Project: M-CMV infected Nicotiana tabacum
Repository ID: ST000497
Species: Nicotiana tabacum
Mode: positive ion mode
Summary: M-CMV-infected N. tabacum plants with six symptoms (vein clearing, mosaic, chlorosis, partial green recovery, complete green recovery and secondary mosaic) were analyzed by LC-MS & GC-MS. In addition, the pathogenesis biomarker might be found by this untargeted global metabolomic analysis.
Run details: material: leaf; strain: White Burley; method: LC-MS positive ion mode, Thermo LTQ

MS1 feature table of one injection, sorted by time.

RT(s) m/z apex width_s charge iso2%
98 301.3 1.5e4 9 - -
98 324.4 3.0e4 4 - -
98 216.1 1.7e4 9 - -
99 226.1 4.6e4 2 1 22
99 203.1 3.8e4 3 - -
99 374.2 2.8e4 2 - -
99 322.3 2.2e4 2 - -
99 190.1 1.8e4 9 - -
99 272.2 1.7e4 6 - -
99 244.1 1.6e4 9 - -
99 230.1 4.5e4 2 1 -
99 268.2 1.9e4 2 - -
99 262.2 1.5e4 2 - -
99 235.2 2.0e4 6 - -
99 144.1 1.9e4 20 - -
99 294.5 1.5e4 3 - -
100 191.0 3.5e4 2 - -
100 221.1 1.3e4 3 - -
101 275.2 3.9e4 2 1 -
101 441.0 1.7e4 2 - -
101 371.0 1.6e4 3 - -
101 156.1 2.4e4 2 - -
101 328.1 6.3e4 3 1 -
101 254.2 1.8e4 2 - -
101 92.0 1.7e4 9 - -
101 333.3 1.4e4 4 - -
102 284.1 3.0e4 3 - -
102 307.1 2.2e4 2 - -
102 119.8 3.1e4 3 - -
102 175.0 1.8e4 4 - -
102 298.0 1.8e4 2 - -
103 238.2 5.3e4 2 - -
103 212.9 2.8e4 3 - -
103 366.0 6.8e4 3 1 9
103 387.3 1.3e4 2 - -
104 358.2 5.8e4 1 1 -
104 322.3 3.0e4 2 - -
104 320.0 1.8e4 1 - -
104 538.4 1.3e4 2 1 -
104 287.1 4.5e4 4 - -
